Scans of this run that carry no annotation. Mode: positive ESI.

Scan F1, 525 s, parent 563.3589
133.087 (I=28)  144.079 (I=57)  166.087 (I=18)  177.114 (I=35)  188.103 (I=17)  221.138 (I=18)  289.165 (I=15)  333.188 (I=30)  334.194 (I=15)  375.200 (I=21)  377.216 (I=16)  427.209 (I=26)  479.241 (I=17)  560.848 (I=22)  561.399 (I=56)  563.357 (I=999)

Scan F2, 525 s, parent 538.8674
124.080 (I=106)  133.085 (I=999)  144.077 (I=436)  166.091 (I=194)  175.096 (I=119)  177.112 (I=418)  188.101 (I=125)  218.104 (I=105)  221.138 (I=252)  289.165 (I=199)  290.165 (I=97)  321.127 (I=95)  333.192 (I=379)  375.194 (I=100)  377.214 (I=261)  419.223 (I=231)  421.244 (I=132)  525.285 (I=204)

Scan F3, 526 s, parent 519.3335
133.086 (I=42)  144.078 (I=34)  166.090 (I=17)  177.113 (I=37)  188.101 (I=9)  221.138 (I=7)  289.168 (I=11)  305.162 (I=7)  333.190 (I=23)  359.218 (I=7)  375.200 (I=9)  377.212 (I=15)  419.224 (I=7)  481.258 (I=7)  516.325 (I=39)  516.826 (I=27)  517.370 (I=44)  519.333 (I=999)

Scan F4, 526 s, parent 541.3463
133.088 (I=27)  144.076 (I=36)  166.092 (I=21)  177.113 (I=20)  188.106 (I=13)  221.139 (I=23)  265.165 (I=12)  289.159 (I=31)  331.173 (I=13)  333.189 (I=22)  375.198 (I=16)  525.281 (I=15)  538.839 (I=24)  541.346 (I=999)

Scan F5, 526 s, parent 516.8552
102.070 (I=203)  124.080 (I=190)  133.087 (I=999)  134.091 (I=231)  144.076 (I=747)  166.090 (I=464)  177.112 (I=943)  188.105 (I=322)  210.115 (I=214)  211.182 (I=198)  221.139 (I=233)  289.162 (I=497)  333.190 (I=984)  375.202 (I=225)  377.214 (I=551)  378.216 (I=242)  399.269 (I=374)  457.318 (I=244)

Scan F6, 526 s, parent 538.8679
133.086 (I=975)  144.076 (I=728)  166.089 (I=326)  177.114 (I=999)  188.104 (I=344)  210.116 (I=350)  221.138 (I=513)  287.149 (I=320)  289.165 (I=329)  331.182 (I=498)  333.188 (I=952)  375.200 (I=300)  377.217 (I=454)  523.278 (I=326)  525.283 (I=393)

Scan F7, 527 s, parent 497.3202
133.087 (I=23)  144.077 (I=24)  166.089 (I=14)  177.110 (I=36)  221.141 (I=9)  289.162 (I=13)  333.191 (I=18)  334.191 (I=9)  375.197 (I=9)  377.215 (I=25)  413.283 (I=9)  463.251 (I=8)  481.265 (I=8)  494.310 (I=30)  494.814 (I=19)  495.319 (I=7)  495.817 (I=8)  497.321 (I=999)

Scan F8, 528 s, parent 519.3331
133.085 (I=40)  144.078 (I=35)  162.991 (I=16)  166.089 (I=11)  177.113 (I=24)  188.108 (I=17)  211.180 (I=10)  221.140 (I=19)  289.163 (I=19)  333.191 (I=25)  377.219 (I=16)  463.248 (I=9)  481.260 (I=10)  516.324 (I=27)  516.821 (I=25)  517.370 (I=37)  519.332 (I=999)

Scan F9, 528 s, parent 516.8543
102.067 (I=222)  133.086 (I=728)  144.078 (I=703)  166.090 (I=430)  177.110 (I=964)  221.139 (I=303)  222.141 (I=197)  289.165 (I=237)  311.294 (I=380)  333.190 (I=999)  375.193 (I=177)  377.218 (I=543)  385.255 (I=214)  413.280 (I=230)  419.219 (I=175)  429.270 (I=215)  437.226 (I=257)  481.260 (I=266)

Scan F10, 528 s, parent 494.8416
102.070 (I=194)  133.087 (I=621)  144.077 (I=426)  166.090 (I=337)  177.112 (I=706)  178.116 (I=158)  183.214 (I=163)  188.101 (I=211)  207.051 (I=188)  221.138 (I=253)  251.083 (I=193)  289.162 (I=260)  331.172 (I=160)  333.189 (I=999)  377.215 (I=516)  419.229 (I=218)  421.240 (I=260)  463.251 (I=180)

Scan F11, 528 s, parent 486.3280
133.088 (I=860)  144.075 (I=529)  166.087 (I=342)  177.114 (I=999)  289.158 (I=619)  309.281 (I=329)  311.297 (I=345)  333.188 (I=986)  354.333 (I=329)  375.202 (I=363)  377.214 (I=532)  421.247 (I=334)  430.387 (I=331)  481.264 (I=350)

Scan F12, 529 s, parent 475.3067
133.086 (I=49)  144.077 (I=42)  177.114 (I=34)  233.068 (I=16)  287.150 (I=14)  289.164 (I=17)  331.176 (I=22)  333.189 (I=28)  375.201 (I=16)  377.214 (I=30)  419.227 (I=20)  421.240 (I=13)  437.240 (I=17)  472.243 (I=13)  472.294 (I=53)  472.799 (I=32)  473.344 (I=44)  475.306 (I=999)

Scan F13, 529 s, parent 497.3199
133.086 (I=43)  144.075 (I=30)  166.089 (I=12)  177.112 (I=18)  188.100 (I=14)  277.099 (I=12)  289.163 (I=22)  333.186 (I=29)  334.195 (I=12)  377.214 (I=25)  399.276 (I=11)  427.211 (I=14)  481.255 (I=11)  482.260 (I=12)  494.310 (I=24)  494.810 (I=42)  495.313 (I=29)  497.319 (I=999)

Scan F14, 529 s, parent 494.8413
102.068 (I=247)  133.086 (I=999)  144.076 (I=536)  166.091 (I=437)  177.111 (I=642)  188.105 (I=226)  189.046 (I=204)  221.138 (I=208)  233.070 (I=175)  289.159 (I=290)  331.173 (I=175)  333.189 (I=663)  375.202 (I=209)  377.216 (I=438)  435.213 (I=173)  437.234 (I=194)  465.216 (I=174)  481.265 (I=432)

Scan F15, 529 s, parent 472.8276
133.086 (I=326)  142.937 (I=184)  144.077 (I=239)  166.090 (I=107)  177.113 (I=412)  188.103 (I=76)  207.056 (I=77)  289.163 (I=187)  311.295 (I=101)  333.189 (I=405)  334.189 (I=110)  375.201 (I=143)  377.212 (I=285)  391.282 (I=88)  413.288 (I=106)  457.309 (I=99)  471.237 (I=999)

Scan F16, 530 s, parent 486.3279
133.085 (I=859)  177.112 (I=881)  311.291 (I=999)  333.187 (I=634)  377.213 (I=929)  419.226 (I=719)  453.295 (I=870)  453.788 (I=660)

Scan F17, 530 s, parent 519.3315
133.086 (I=117)  177.114 (I=74)  289.167 (I=60)  333.189 (I=79)  375.202 (I=60)  401.235 (I=96)  516.818 (I=55)  517.374 (I=109)  519.332 (I=999)

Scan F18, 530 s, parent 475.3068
133.086 (I=37)  166.089 (I=18)  177.112 (I=45)  233.072 (I=16)  289.164 (I=19)  311.293 (I=17)  333.190 (I=34)  375.200 (I=15)  377.216 (I=18)  419.224 (I=19)  421.238 (I=13)  443.297 (I=15)  472.298 (I=19)  472.799 (I=55)  473.236 (I=13)  473.296 (I=13)  473.344 (I=30)  475.306 (I=999)

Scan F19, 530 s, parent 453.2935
133.086 (I=34)  144.075 (I=21)  177.114 (I=19)  196.081 (I=10)  261.130 (I=10)  289.166 (I=22)  369.300 (I=25)  370.296 (I=11)  371.307 (I=11)  377.212 (I=13)  413.281 (I=11)  428.267 (I=12)  429.288 (I=11)  450.285 (I=47)  450.781 (I=28)  451.182 (I=10)  451.285 (I=23)  453.293 (I=999)

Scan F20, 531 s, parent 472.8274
133.086 (I=194)  142.940 (I=225)  144.077 (I=195)  177.113 (I=114)  188.099 (I=55)  207.057 (I=44)  221.135 (I=57)  277.099 (I=54)  289.162 (I=53)  333.188 (I=141)  375.203 (I=63)  377.212 (I=44)  391.280 (I=50)  414.288 (I=51)  419.225 (I=57)  437.236 (I=59)  450.794 (I=51)  471.236 (I=999)

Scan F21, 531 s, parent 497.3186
133.086 (I=80)  144.076 (I=46)  177.112 (I=38)  289.159 (I=65)  333.192 (I=38)  494.312 (I=55)  494.818 (I=39)  497.318 (I=999)

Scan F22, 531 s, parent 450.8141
133.087 (I=79)  161.066 (I=30)  177.112 (I=70)  189.041 (I=67)  199.094 (I=27)  221.135 (I=32)  233.071 (I=31)  277.095 (I=34)  289.166 (I=45)  331.174 (I=34)  333.190 (I=62)  369.297 (I=999)  370.301 (I=256)  371.303 (I=35)  377.214 (I=49)  428.774 (I=27)  437.233 (I=51)  438.230 (I=24)

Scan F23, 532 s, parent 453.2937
133.087 (I=41)  144.076 (I=34)  166.090 (I=29)  177.113 (I=46)  233.072 (I=18)  277.098 (I=22)  289.164 (I=15)  333.183 (I=45)  369.297 (I=57)  370.300 (I=54)  371.301 (I=21)  421.240 (I=16)  428.271 (I=17)  437.235 (I=38)  450.283 (I=37)  450.783 (I=68)  451.291 (I=20)  453.292 (I=999)

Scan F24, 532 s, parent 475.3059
144.077 (I=39)  472.234 (I=71)  473.234 (I=54)  473.298 (I=56)  473.342 (I=45)  475.307 (I=999)

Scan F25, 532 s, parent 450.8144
133.086 (I=36)  144.076 (I=20)  166.088 (I=23)  177.112 (I=34)  196.086 (I=23)  233.069 (I=35)  303.106 (I=26)  365.145 (I=19)  369.297 (I=999)  370.300 (I=335)  371.307 (I=44)  428.274 (I=19)

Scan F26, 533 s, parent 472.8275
133.087 (I=40)  142.938 (I=181)  289.162 (I=57)  311.294 (I=55)  377.208 (I=44)  391.281 (I=75)  471.234 (I=999)

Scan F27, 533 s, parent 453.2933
144.075 (I=74)  177.113 (I=75)  369.302 (I=98)  370.302 (I=157)  371.302 (I=74)  450.793 (I=80)  453.293 (I=999)

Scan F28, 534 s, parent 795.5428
795.542 (I=999)

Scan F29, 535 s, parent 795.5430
795.542 (I=999)

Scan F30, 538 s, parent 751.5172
751.517 (I=999)  751.739 (I=10)

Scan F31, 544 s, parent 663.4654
133.089 (I=11)  663.465 (I=999)

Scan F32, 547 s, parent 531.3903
531.390 (I=999)

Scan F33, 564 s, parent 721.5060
720.122 (I=40)  721.504 (I=999)

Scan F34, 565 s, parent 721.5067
687.431 (I=23)  721.506 (I=999)

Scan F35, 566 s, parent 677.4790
677.481 (I=999)

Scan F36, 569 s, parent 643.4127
133.086 (I=76)  144.077 (I=122)  177.111 (I=68)  188.103 (I=68)  333.188 (I=54)  643.410 (I=999)

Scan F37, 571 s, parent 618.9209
133.086 (I=550)  144.077 (I=505)  166.089 (I=999)  177.111 (I=705)  188.102 (I=688)  331.174 (I=384)  333.189 (I=323)  377.220 (I=303)  421.239 (I=488)

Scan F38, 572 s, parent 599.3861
122.064 (I=23)  133.089 (I=34)  135.046 (I=32)  144.075 (I=49)  166.088 (I=38)  177.113 (I=70)  188.102 (I=44)  199.039 (I=25)  291.099 (I=24)  311.287 (I=25)  333.189 (I=27)  377.217 (I=37)  441.174 (I=35)  596.875 (I=31)  597.273 (I=41)  597.369 (I=26)  599.385 (I=999)

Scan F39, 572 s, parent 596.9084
117.093 (I=375)  133.087 (I=818)  134.090 (I=478)  135.045 (I=513)  144.077 (I=999)  166.090 (I=595)  177.114 (I=466)  188.101 (I=343)  210.119 (I=425)  221.137 (I=393)  289.160 (I=316)  333.187 (I=445)  334.193 (I=360)  377.221 (I=521)  421.229 (I=401)  457.311 (I=451)  569.314 (I=346)  595.333 (I=369)

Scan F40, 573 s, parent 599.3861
144.076 (I=97)  166.088 (I=46)  599.385 (I=999)

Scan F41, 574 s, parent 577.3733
111.118 (I=16)  133.086 (I=69)  144.076 (I=56)  166.089 (I=32)  177.113 (I=41)  221.139 (I=19)  377.214 (I=18)  421.243 (I=15)  457.306 (I=18)  575.415 (I=42)  577.373 (I=999)

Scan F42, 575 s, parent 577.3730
133.086 (I=90)  144.079 (I=50)  177.111 (I=40)  333.192 (I=37)  575.404 (I=42)  577.374 (I=999)

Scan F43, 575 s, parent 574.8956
133.086 (I=999)  144.079 (I=787)  166.092 (I=600)  177.113 (I=612)  333.191 (I=537)

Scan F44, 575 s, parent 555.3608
117.091 (I=17)  133.087 (I=36)  144.076 (I=33)  166.090 (I=21)  177.114 (I=57)  188.104 (I=24)  333.188 (I=33)  377.215 (I=25)  378.218 (I=17)  421.241 (I=24)  481.255 (I=19)  553.351 (I=20)  555.360 (I=999)

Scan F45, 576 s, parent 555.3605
133.087 (I=43)  144.078 (I=32)  166.088 (I=18)  177.115 (I=22)  333.184 (I=24)  376.252 (I=33)  377.213 (I=27)  525.285 (I=27)  552.366 (I=18)  555.360 (I=999)

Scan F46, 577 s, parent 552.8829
133.086 (I=999)  144.075 (I=819)  166.091 (I=342)  177.113 (I=502)  188.101 (I=460)  333.185 (I=447)  375.200 (I=367)  377.215 (I=280)

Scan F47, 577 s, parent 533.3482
133.085 (I=46)  144.076 (I=47)  166.090 (I=16)  177.113 (I=24)  179.127 (I=14)  188.104 (I=19)  221.141 (I=20)  289.163 (I=26)  333.188 (I=23)  334.184 (I=15)  375.199 (I=23)  377.215 (I=42)  378.217 (I=16)  419.225 (I=15)  421.236 (I=18)  530.849 (I=17)  531.386 (I=43)  533.346 (I=999)

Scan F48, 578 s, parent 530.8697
117.093 (I=165)  133.086 (I=632)  144.077 (I=495)  166.086 (I=391)  177.113 (I=999)  178.115 (I=259)  188.101 (I=173)  199.095 (I=250)  210.116 (I=225)  221.138 (I=437)  289.164 (I=165)  333.188 (I=350)  377.217 (I=556)  421.242 (I=263)  435.222 (I=224)  481.268 (I=240)  523.261 (I=178)  525.287 (I=325)

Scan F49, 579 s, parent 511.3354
133.085 (I=46)  144.076 (I=30)  166.090 (I=36)  177.111 (I=52)  199.092 (I=24)  221.137 (I=17)  289.159 (I=22)  333.189 (I=35)  377.219 (I=29)  421.240 (I=28)  481.255 (I=22)  508.315 (I=19)  508.828 (I=16)  509.323 (I=24)  511.335 (I=999)

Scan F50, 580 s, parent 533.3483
133.087 (I=52)  144.077 (I=83)  166.090 (I=136)  177.111 (I=57)  531.382 (I=90)  533.348 (I=999)

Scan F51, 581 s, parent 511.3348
133.085 (I=53)  144.078 (I=78)  177.113 (I=44)  333.188 (I=34)  377.215 (I=36)  508.821 (I=38)  511.333 (I=999)

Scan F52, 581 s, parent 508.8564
102.068 (I=488)  133.087 (I=916)  144.073 (I=848)  166.091 (I=484)  177.114 (I=980)  188.102 (I=500)  243.125 (I=401)  289.162 (I=534)  333.190 (I=999)  375.192 (I=678)  377.210 (I=768)  419.229 (I=643)

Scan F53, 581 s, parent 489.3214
133.088 (I=44)  144.077 (I=46)  166.091 (I=59)  177.114 (I=42)  221.141 (I=26)  289.165 (I=22)  309.189 (I=24)  333.191 (I=42)  377.218 (I=32)  419.223 (I=24)  481.260 (I=31)  486.313 (I=36)  486.814 (I=24)  487.352 (I=31)  489.321 (I=999)

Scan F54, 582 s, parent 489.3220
133.086 (I=49)  144.077 (I=77)  166.085 (I=22)  177.113 (I=77)  289.162 (I=22)  331.172 (I=25)  333.186 (I=21)  377.212 (I=28)  421.243 (I=29)  435.217 (I=29)  437.237 (I=19)  481.264 (I=29)  486.314 (I=20)  486.819 (I=42)  487.359 (I=36)  489.322 (I=999)

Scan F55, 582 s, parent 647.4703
644.440 (I=18)  647.469 (I=999)

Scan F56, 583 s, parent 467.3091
133.086 (I=32)  177.109 (I=33)  221.138 (I=30)  333.188 (I=46)  377.212 (I=26)  421.237 (I=24)  437.239 (I=31)  464.308 (I=45)  467.308 (I=999)

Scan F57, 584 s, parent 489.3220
133.088 (I=74)  265.169 (I=40)  333.193 (I=45)  471.329 (I=50)  481.259 (I=45)  486.314 (I=56)  486.819 (I=40)  489.321 (I=999)

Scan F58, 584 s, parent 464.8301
133.086 (I=999)  144.077 (I=439)  166.089 (I=707)  177.111 (I=634)  210.116 (I=536)  333.189 (I=641)  377.214 (I=816)  385.252 (I=408)  437.236 (I=754)  463.252 (I=467)

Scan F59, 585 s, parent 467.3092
144.073 (I=122)  177.112 (I=68)  226.212 (I=45)  437.237 (I=47)  464.286 (I=48)  467.309 (I=999)

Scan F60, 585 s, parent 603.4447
603.443 (I=999)

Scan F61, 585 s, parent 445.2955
133.088 (I=103)  311.299 (I=97)  442.789 (I=106)  443.334 (I=218)  445.297 (I=999)

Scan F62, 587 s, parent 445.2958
133.088 (I=178)  311.293 (I=175)  442.793 (I=310)  443.333 (I=201)  445.295 (I=999)

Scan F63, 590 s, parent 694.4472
144.078 (I=38)  166.090 (I=49)  177.113 (I=35)  188.104 (I=29)  210.118 (I=24)  333.192 (I=20)  691.493 (I=551)  692.419 (I=31)  692.497 (I=322)  694.446 (I=999)

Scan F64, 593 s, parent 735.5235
735.523 (I=999)

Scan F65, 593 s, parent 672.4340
133.087 (I=72)  134.090 (I=46)  166.090 (I=64)  177.112 (I=54)  210.121 (I=49)  421.239 (I=48)  672.433 (I=999)

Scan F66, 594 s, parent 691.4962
177.113 (I=7)  691.496 (I=999)

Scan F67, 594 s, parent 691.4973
144.075 (I=5)  691.498 (I=999)

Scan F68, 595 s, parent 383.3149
324.360 (I=49)  338.377 (I=146)  350.379 (I=69)  368.390 (I=365)  369.387 (I=34)  383.314 (I=999)

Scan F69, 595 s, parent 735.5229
735.521 (I=999)

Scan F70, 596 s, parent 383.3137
324.363 (I=45)  338.377 (I=165)  350.378 (I=48)  368.389 (I=349)  369.390 (I=40)  383.313 (I=999)

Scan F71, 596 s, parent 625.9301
133.085 (I=999)  144.079 (I=271)  166.089 (I=298)  177.115 (I=818)  283.259 (I=295)  333.185 (I=344)  375.201 (I=269)  377.212 (I=440)

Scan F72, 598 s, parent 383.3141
324.361 (I=87)  338.378 (I=166)  350.379 (I=96)  368.389 (I=517)  383.314 (I=999)

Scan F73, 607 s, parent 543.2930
142.939 (I=61)  419.311 (I=42)  423.343 (I=55)  540.352 (I=25)  541.356 (I=30)  543.293 (I=999)

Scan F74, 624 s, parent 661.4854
661.484 (I=999)

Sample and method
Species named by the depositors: Homo sapiens
Acquired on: maXis
Run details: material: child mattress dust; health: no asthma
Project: Mattress Dust
